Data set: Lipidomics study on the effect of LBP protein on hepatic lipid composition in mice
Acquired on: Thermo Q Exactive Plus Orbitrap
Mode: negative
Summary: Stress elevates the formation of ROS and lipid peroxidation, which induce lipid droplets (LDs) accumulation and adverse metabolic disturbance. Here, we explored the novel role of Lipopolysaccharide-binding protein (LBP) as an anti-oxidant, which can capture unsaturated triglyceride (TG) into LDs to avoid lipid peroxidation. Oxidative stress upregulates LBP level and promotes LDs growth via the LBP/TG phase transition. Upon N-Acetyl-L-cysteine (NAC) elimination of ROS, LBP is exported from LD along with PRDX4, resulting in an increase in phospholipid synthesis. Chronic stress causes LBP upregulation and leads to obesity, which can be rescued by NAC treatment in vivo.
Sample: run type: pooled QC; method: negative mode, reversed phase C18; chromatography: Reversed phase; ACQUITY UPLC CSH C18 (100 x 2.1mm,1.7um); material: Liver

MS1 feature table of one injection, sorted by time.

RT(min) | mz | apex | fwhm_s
11.96 | 723.5925 | 2.4e5 | 7
11.96 | 495.4418 | 2.3e5 | 4
11.96 | 801.6257 | 2.2e5 | 11
11.96 | 999.7136 | 1.8e5 | 15
11.96 | 915.6260 | 1.7e5 | 21
11.96 | 344.1352 | 1.1e5 | 8
11.96 | 277.1444 | 1.0e5 | 17
11.99 | 700.6094 | 9.3e5 | 6
11.99 | 821.6324 | 8.1e5 | 10
11.99 | 806.6067 | 7.2e5 | 7
11.99 | 610.5420 | 5.1e5 | 10
11.99 | 679.5085 | 2.7e5 | 6
11.99 | 693.4406 | 2.5e5 | 6
11.99 | 1686.3079 | 1.5e5 | 6
11.99 | 242.1758 | 1.5e5 | 16
11.99 | 711.5204 | 1.4e5 | 6
11.99 | 452.2783 | 1.3e5 | 11
11.99 | 283.1913 | 1.2e5 | 33
11.99 | 961.6180 | 1.1e5 | 8
11.99 | 272.2311 | 8.9e4 | 12
11.99 | 230.0203 | 8.1e4 | 12
12.01 | 790.5398 | 1.5e6 | 12
12.01 | 870.6676 | 1.2e6 | 7
12.01 | 1103.7333 | 1.0e6 | 7
12.01 | 208.0645 | 9.7e5 | 18
12.01 | 763.5117 | 8.8e5 | 12
12.01 | 1248.3090 | 6.5e5 | 4
12.01 | 738.5080 | 6.5e5 | 12
12.01 | 710.6285 | 6.3e5 | 6
12.01 | 816.5934 | 5.9e5 | 6
12.01 | 768.5481 | 5.6e5 | 10
12.01 | 582.5110 | 5.3e5 | 12
12.01 | 1247.3084 | 4.9e5 | 6
12.01 | 236.1051 | 4.7e5 | 18
12.01 | 792.5920 | 3.5e5 | 6
12.01 | 223.0278 | 2.8e5 | 6
12.01 | 239.0594 | 2.7e5 | 4
12.01 | 221.1543 | 2.7e5 | 19
12.01 | 313.0784 | 2.6e5 | 6
12.01 | 694.4457 | 2.6e5 | 8
12.01 | 788.5220 | 2.3e5 | 15
12.01 | 846.6040 | 2.3e5 | 6
12.01 | 311.2227 | 1.9e5 | 26
12.01 | 480.3092 | 1.5e5 | 17
12.01 | 716.5770 | 1.3e5 | 7
12.01 | 716.5209 | 1.2e5 | 8
12.01 | 220.1465 | 1.2e5 | 12
12.01 | 213.1128 | 1.1e5 | 124
12.01 | 636.5576 | 1.0e5 | 14
12.01 | 341.2696 | 9.6e4 | 41
12.03 | 265.1478 | 1.3e6 | 19
12.03 | 910.6549 | 5.4e5 | 7
12.03 | 883.6927 | 3.5e5 | 7
12.03 | 235.9257 | 3.1e5 | 21
12.03 | 967.6352 | 2.8e5 | 17
12.03 | 986.7031 | 2.4e5 | 8
12.03 | 1314.0572 | 1.4e5 | 7
12.03 | 822.5642 | 1.0e5 | 6
12.03 | 314.2418 | 8.1e4 | 7
12.06 | 655.5084 | 6.8e5 | 7
12.06 | 737.5945 | 2.9e5 | 6
12.06 | 751.5802 | 2.0e5 | 10
12.06 | 985.6992 | 1.8e5 | 7
12.06 | 1340.0661 | 1.6e5 | 4
12.06 | 797.4118 | 1.6e5 | 7
12.06 | 311.2015 | 1.5e5 | 26
12.06 | 810.4603 | 1.5e5 | 6
12.06 | 1000.2131 | 1.4e5 | 15
12.06 | 897.5633 | 1.1e5 | 5
12.06 | 796.4132 | 1.1e5 | 7
12.06 | 852.6395 | 1.1e5 | 6
12.06 | 795.4114 | 9.9e4 | 8
12.08 | 596.5628 | 3.3e5 | 7
12.08 | 1129.7478 | 3.3e5 | 11
12.08 | 1055.7332 | 2.9e5 | 7
12.08 | 719.4559 | 2.3e5 | 15
12.08 | 1207.8047 | 1.9e5 | 5
12.08 | 299.2589 | 1.4e5 | 139
12.10 | 642.5510 | 1.7e5 | 7
12.10 | 361.1634 | 9.8e4 | 11
12.10 | 261.1342 | 9.0e4 | 74
12.10 | 616.5448 | 8.0e4 | 7
12.12 | 993.6511 | 2.7e5 | 14
12.12 | 763.6100 | 2.7e5 | 7
12.12 | 1048.7391 | 2.1e5 | 8
12.12 | 835.5326 | 1.4e5 | 32
12.12 | 722.6308 | 8.4e4 | 5
12.12 | 1035.6229 | 8.0e4 | 7
12.15 | 912.6737 | 2.3e5 | 8
12.17 | 686.5857 | 3.4e5 | 7
12.17 | 650.6098 | 8.3e4 | 6
12.19 | 743.6078 | 1.4e6 | 7
12.19 | 735.5595 | 8.5e5 | 7
12.19 | 706.5993 | 3.1e5 | 8
12.19 | 831.5938 | 2.3e5 | 22
12.19 | 316.9477 | 2.1e5 | 14
12.19 | 689.5889 | 1.7e5 | 10
12.19 | 495.4782 | 1.5e5 | 6
12.19 | 1209.7317 | 1.4e5 | 19
12.19 | 242.9433 | 1.2e5 | 11
12.19 | 367.9063 | 1.1e5 | 12
12.19 | 662.5736 | 1.0e5 | 8
12.19 | 299.9191 | 9.1e4 | 14
12.19 | 830.4966 | 8.9e4 | 8
12.19 | 378.9181 | 8.7e4 | 8
12.19 | 452.9226 | 8.6e4 | 11
12.22 | 778.5669 | 1.1e6 | 8
12.22 | 708.6158 | 1.0e6 | 6
12.22 | 1189.7653 | 7.5e5 | 37
12.22 | 703.5999 | 7.5e5 | 7
12.22 | 840.5741 | 6.9e5 | 7
12.22 | 886.6543 | 6.4e5 | 7
12.22 | 670.5990 | 5.0e5 | 7
12.22 | 683.5835 | 5.0e5 | 7
12.22 | 248.9609 | 3.1e5 | 15
12.22 | 1211.7480 | 2.4e5 | 18
12.22 | 824.5790 | 2.2e5 | 8
12.22 | 814.5569 | 2.0e5 | 7
12.22 | 1018.7396 | 1.9e5 | 6
12.22 | 737.4917 | 1.6e5 | 6
12.22 | 879.5945 | 1.4e5 | 23
12.22 | 384.9351 | 1.3e5 | 18
12.22 | 1207.7179 | 9.5e4 | 14
12.22 | 811.5966 | 8.1e4 | 6
12.22 | 328.2362 | 8.1e4 | 26
12.22 | 812.5396 | 7.9e4 | 51
12.22 | 287.2225 | 7.6e4 | 18
12.24 | 527.4469 | 1.3e6 | 6
12.24 | 677.5839 | 1.1e6 | 7
12.24 | 1024.7387 | 4.9e5 | 7
12.24 | 672.4943 | 2.2e5 | 6
12.24 | 698.5865 | 2.2e5 | 7
12.24 | 724.6101 | 2.1e5 | 6
12.24 | 674.4917 | 2.0e5 | 6
12.24 | 886.7502 | 1.7e5 | 6
12.24 | 1164.7544 | 1.4e5 | 25
12.24 | 694.5981 | 1.4e5 | 7
12.24 | 241.1806 | 8.0e4 | 46
12.24 | 207.1021 | 7.8e4 | 40
12.24 | 232.9315 | 7.6e4 | 12
12.26 | 798.6021 | 9.7e5 | 8
12.26 | 301.2180 | 2.1e5 | 10
12.26 | 1215.7810 | 1.7e5 | 41
12.26 | 307.0358 | 8.6e4 | 10
12.28 | 871.6597 | 1.1e6 | 5
12.28 | 808.6673 | 6.5e5 | 5
12.28 | 968.6523 | 5.4e5 | 7
12.28 | 990.6490 | 4.4e5 | 5
12.28 | 893.6838 | 3.5e5 | 5
12.28 | 213.6683 | 3.5e5 | 5
12.28 | 1031.7348 | 2.1e5 | 9
12.28 | 213.9192 | 1.8e5 | 5
12.28 | 213.6746 | 1.7e5 | 5
12.28 | 1050.7536 | 1.2e5 | 7
12.28 | 271.1914 | 8.8e4 | 43
12.31 | 927.6790 | 6.0e5 | 8
12.31 | 992.7267 | 2.3e5 | 5
12.31 | 995.6663 | 1.7e5 | 7
12.31 | 1285.1805 | 8.3e4 | 12
12.31 | 248.9805 | 7.6e4 | 13
12.33 | 729.6151 | 1.3e6 | 7
12.33 | 822.6011 | 7.1e5 | 7
12.33 | 1336.2097 | 4.7e5 | 4
12.33 | 732.6158 | 4.3e5 | 7
12.33 | 734.6301 | 3.9e5 | 7
12.33 | 784.6133 | 1.9e5 | 8
12.33 | 724.5256 | 1.9e5 | 7
12.33 | 726.5240 | 1.6e5 | 9
12.33 | 1298.1913 | 1.5e5 | 8
12.33 | 776.6404 | 1.5e5 | 11
12.33 | 852.5717 | 1.4e5 | 34
12.33 | 742.5745 | 1.2e5 | 15
12.33 | 1105.7493 | 1.1e5 | 8
12.33 | 853.6694 | 1.0e5 | 8
12.33 | 1216.7849 | 1.0e5 | 32
12.33 | 214.9234 | 1.0e5 | 8
12.33 | 741.6154 | 9.0e4 | 8
12.33 | 201.0763 | 8.7e4 | 18
12.35 | 782.6520 | 6.1e5 | 7
12.35 | 964.6323 | 3.9e5 | 7
12.35 | 716.6005 | 3.5e5 | 9
12.35 | 207.1644 | 3.2e5 | 7
12.35 | 690.9305 | 2.7e5 | 9
12.35 | 942.6340 | 2.6e5 | 7
12.35 | 792.5937 | 2.5e5 | 5
12.35 | 1163.7504 | 2.4e5 | 25
12.35 | 938.7831 | 2.3e5 | 12
12.35 | 789.5201 | 2.3e5 | 7
12.35 | 720.6140 | 1.7e5 | 8
12.35 | 728.6319 | 1.7e5 | 11
12.35 | 207.4156 | 1.6e5 | 5
12.35 | 726.5827 | 1.5e5 | 5
12.35 | 772.5120 | 1.4e5 | 11
12.35 | 690.2627 | 1.3e5 | 11
12.35 | 867.6699 | 1.2e5 | 8
12.35 | 221.1179 | 8.8e4 | 87
12.38 | 1190.7698 | 4.5e5 | 38
12.38 | 700.6093 | 3.3e5 | 5
12.38 | 301.2260 | 2.4e5 | 15
12.38 | 201.1127 | 1.4e5 | 154
12.38 | 225.1128 | 1.4e5 | 26
12.38 | 207.1702 | 1.2e5 | 8
12.38 | 799.6689 | 1.1e5 | 9
12.38 | 243.1963 | 8.2e4 | 54
12.40 | 703.6000 | 7.0e5 | 7
12.40 | 618.5832 | 5.2e5 | 5
12.40 | 642.5514 | 4.5e5 | 5
12.40 | 901.6629 | 4.4e5 | 7
12.40 | 706.5992 | 1.9e5 | 5
12.40 | 912.7658 | 1.4e5 | 5
12.40 | 920.6754 | 1.1e5 | 9
12.40 | 715.6019 | 9.5e4 | 9
12.42 | 723.5940 | 1.5e5 | 5
12.42 | 848.6422 | 8.5e4 | 5
12.44 | 939.6802 | 3.6e5 | 7
12.44 | 1072.7134 | 2.2e5 | 7
12.44 | 755.5153 | 9.1e4 | 8
12.44 | 903.7184 | 8.1e4 | 5
12.47 | 856.6220 | 4.8e5 | 5
12.47 | 782.6078 | 1.5e5 | 12
12.47 | 801.5203 | 9.6e4 | 11
12.47 | 377.2728 | 8.6e4 | 10
12.47 | 792.5495 | 7.6e4 | 17
12.49 | 686.5773 | 3.5e5 | 7
12.49 | 1036.7530 | 2.1e5 | 5
12.49 | 206.9722 | 1.5e5 | 125
12.49 | 716.6212 | 1.5e5 | 10
12.49 | 945.6917 | 1.4e5 | 6
12.51 | 1646.3519 | 1.4e6 | 7
12.51 | 785.6522 | 1.2e6 | 7
12.51 | 211.4189 | 1.0e6 | 7
12.51 | 835.6480 | 7.0e5 | 11
12.51 | 211.6696 | 5.4e5 | 7
12.51 | 211.4254 | 4.6e5 | 7
12.51 | 1055.7320 | 3.1e5 | 8
12.51 | 1714.3400 | 2.8e5 | 7
12.51 | 1081.7466 | 2.6e5 | 12
12.51 | 862.6640 | 2.4e5 | 11
12.51 | 211.6761 | 2.4e5 | 7
12.51 | 610.5420 | 1.7e5 | 6
12.51 | 975.6359 | 1.7e5 | 10
12.51 | 959.6532 | 1.5e5 | 7
12.51 | 1032.6122 | 1.5e5 | 10
12.51 | 991.6027 | 1.4e5 | 6
12.51 | 990.5985 | 1.4e5 | 6
12.51 | 846.1217 | 1.2e5 | 6
12.51 | 993.6099 | 9.5e4 | 6
12.51 | 905.6324 | 8.2e4 | 12
12.54 | 830.6039 | 9.2e5 | 8
12.54 | 845.7521 | 4.2e5 | 7
12.54 | 697.5433 | 2.9e5 | 7
12.54 | 929.6390 | 1.6e5 | 10
12.56 | 981.6519 | 7.0e5 | 15
12.56 | 806.6094 | 5.8e5 | 6
12.56 | 714.6243 | 1.7e5 | 11
12.56 | 924.6710 | 1.1e5 | 15
12.58 | 1221.8195 | 3.1e5 | 7
12.58 | 698.6305 | 2.0e5 | 5
12.58 | 723.5595 | 1.9e5 | 7
12.58 | 903.6355 | 1.6e5 | 14
12.58 | 744.6368 | 1.4e5 | 5
12.58 | 757.5846 | 1.2e5 | 5
12.58 | 257.9388 | 8.3e4 | 124
12.60 | 859.6723 | 8.6e5 | 4
12.60 | 667.6084 | 7.3e5 | 7
12.60 | 820.6444 | 5.8e5 | 8
12.60 | 1049.6384 | 2.3e5 | 11
12.60 | 926.6601 | 1.7e5 | 7
12.60 | 780.5877 | 1.5e5 | 7
12.60 | 812.6626 | 1.2e5 | 5
12.60 | 1026.7556 | 1.0e5 | 7
12.60 | 971.6239 | 7.8e4 | 15
12.63 | 653.5928 | 3.3e5 | 7
12.63 | 656.5787 | 2.4e5 | 5
12.63 | 734.5908 | 2.0e5 | 8
12.63 | 922.6937 | 1.7e5 | 7
12.63 | 739.5120 | 8.2e4 | 44
12.65 | 630.5608 | 8.9e5 | 5
12.65 | 708.5750 | 7.1e5 | 5
12.65 | 657.5801 | 6.0e5 | 5
12.65 | 754.5662 | 3.3e5 | 5
12.65 | 637.5898 | 2.4e5 | 7
12.65 | 720.5769 | 1.5e5 | 5
12.65 | 1117.6276 | 9.6e4 | 17
12.65 | 594.5836 | 8.7e4 | 5
12.65 | 1479.9531 | 8.2e4 | 22
12.67 | 856.6882 | 4.6e5 | 7
12.67 | 783.5937 | 2.5e5 | 7
12.67 | 875.6890 | 1.0e5 | 12
12.67 | 773.5632 | 7.8e4 | 7
12.69 | 778.6187 | 1.3e6 | 6
12.69 | 727.6212 | 7.6e5 | 6
12.69 | 824.6094 | 7.3e5 | 6
12.69 | 890.6944 | 3.4e5 | 7
12.69 | 1180.7946 | 2.9e5 | 6
12.69 | 664.6257 | 2.6e5 | 7
12.69 | 749.6411 | 2.4e5 | 6
12.69 | 1321.3286 | 2.4e5 | 6
12.69 | 223.0280 | 1.7e5 | 6
12.69 | 239.0596 | 1.3e5 | 6
12.69 | 313.0784 | 1.2e5 | 6
12.69 | 640.5373 | 9.0e4 | 6
12.72 | 808.6249 | 3.4e5 | 7
12.72 | 896.6771 | 3.0e5 | 8
12.72 | 731.6320 | 8.7e4 | 8
12.74 | 717.6149 | 7.8e5 | 7
12.74 | 632.5991 | 7.1e5 | 7
12.74 | 830.6731 | 4.9e5 | 7
12.74 | 682.5917 | 4.7e5 | 8
12.74 | 757.6265 | 3.9e5 | 7
12.74 | 709.6148 | 3.5e5 | 18
12.74 | 722.6308 | 2.7e5 | 7
12.74 | 760.6093 | 2.7e5 | 8
12.74 | 806.5975 | 2.5e5 | 6
12.74 | 926.7831 | 2.1e5 | 7
12.74 | 760.5117 | 2.1e5 | 6
12.74 | 712.5252 | 1.8e5 | 7
12.74 | 790.5877 | 1.7e5 | 7
12.74 | 720.6155 | 1.6e5 | 6
12.74 | 777.5215 | 1.6e5 | 7
12.74 | 638.6105 | 1.5e5 | 6
12.74 | 706.5986 | 1.3e5 | 8
12.74 | 715.5245 | 1.2e5 | 6
12.74 | 723.5595 | 1.1e5 | 8
12.74 | 755.5134 | 1.1e5 | 7
12.74 | 773.6138 | 9.7e4 | 17
12.74 | 900.6697 | 9.7e4 | 7
12.74 | 801.5199 | 7.9e4 | 6
12.76 | 674.5866 | 6.5e5 | 7
12.76 | 752.6032 | 4.8e5 | 7
12.76 | 798.5933 | 2.7e5 | 7
12.76 | 962.6863 | 2.1e5 | 8
12.76 | 1031.7340 | 1.7e5 | 8
12.76 | 976.7389 | 1.2e5 | 7
12.76 | 384.9353 | 1.1e5 | 21
12.76 | 452.9229 | 1.1e5 | 15
12.76 | 764.6411 | 9.7e4 | 7
12.76 | 786.6019 | 9.4e4 | 11
12.76 | 520.9104 | 8.7e4 | 8
12.76 | 732.6164 | 7.8e4 | 12
12.79 | 832.6224 | 6.0e5 | 7
12.79 | 1057.7485 | 1.8e5 | 8
12.79 | 740.6416 | 1.3e5 | 8
12.79 | 239.1286 | 7.9e4 | 50
12.81 | 766.5678 | 1.4e6 | 7
12.81 | 756.5915 | 7.9e5 | 10
12.81 | 606.5835 | 5.2e5 | 6
12.81 | 708.6157 | 4.1e5 | 18
12.81 | 868.6892 | 4.1e5 | 7
12.81 | 730.5760 | 2.9e5 | 7
12.81 | 299.9189 | 2.2e5 | 6
12.81 | 390.8700 | 1.8e5 | 6
12.81 | 367.9066 | 1.8e5 | 7
12.81 | 686.5102 | 1.7e5 | 6
12.81 | 734.4965 | 1.6e5 | 4
12.81 | 232.9312 | 1.3e5 | 19
12.81 | 689.5087 | 1.2e5 | 6
12.81 | 900.7672 | 1.1e5 | 7
12.81 | 698.5863 | 1.1e5 | 13
12.81 | 738.6238 | 8.3e4 | 10
12.83 | 1000.7391 | 3.7e5 | 7
12.83 | 898.6923 | 1.1e5 | 11
12.86 | 704.6212 | 1.4e6 | 7
12.86 | 806.6078 | 7.6e5 | 7
12.86 | 694.5946 | 2.5e5 | 8
12.86 | 1165.7643 | 9.4e4 | 29
12.88 | 832.6448 | 1.4e6 | 8
12.88 | 874.6995 | 1.3e6 | 7
12.88 | 796.6663 | 3.5e5 | 7
12.88 | 888.6708 | 3.3e5 | 15
12.88 | 978.6492 | 2.8e5 | 7
12.88 | 956.6521 | 2.5e5 | 7
12.88 | 527.4470 | 2.1e5 | 7
12.88 | 210.6683 | 1.7e5 | 7
12.88 | 942.6875 | 1.5e5 | 7
12.88 | 210.9192 | 8.8e4 | 7
12.88 | 210.6746 | 7.6e4 | 7
12.90 | 881.6843 | 1.6e5 | 7
12.90 | 1044.7621 | 1.3e5 | 7
12.93 | 792.5824 | 1.4e6 | 6
12.93 | 726.6263 | 7.7e5 | 7
12.93 | 1026.7541 | 3.6e5 | 10
12.93 | 714.6262 | 2.7e5 | 8
12.93 | 915.6823 | 2.6e5 | 8
12.93 | 716.5971 | 2.3e5 | 7
12.93 | 772.6114 | 1.7e5 | 10
12.93 | 1131.7652 | 1.6e5 | 8
12.95 | 885.7071 | 1.3e6 | 7
12.95 | 717.6154 | 9.9e5 | 6
12.95 | 632.5995 | 6.5e5 | 6
12.95 | 1007.7325 | 3.7e5 | 8
12.95 | 862.6546 | 2.9e5 | 7
12.95 | 720.6150 | 2.5e5 | 7
12.95 | 248.9610 | 2.4e5 | 7
12.95 | 721.6139 | 2.2e5 | 12
12.95 | 722.6309 | 2.2e5 | 6
12.95 | 732.5903 | 2.2e5 | 7
12.95 | 712.5254 | 1.9e5 | 4
12.95 | 914.6856 | 1.8e5 | 7
12.95 | 316.9477 | 1.7e5 | 22
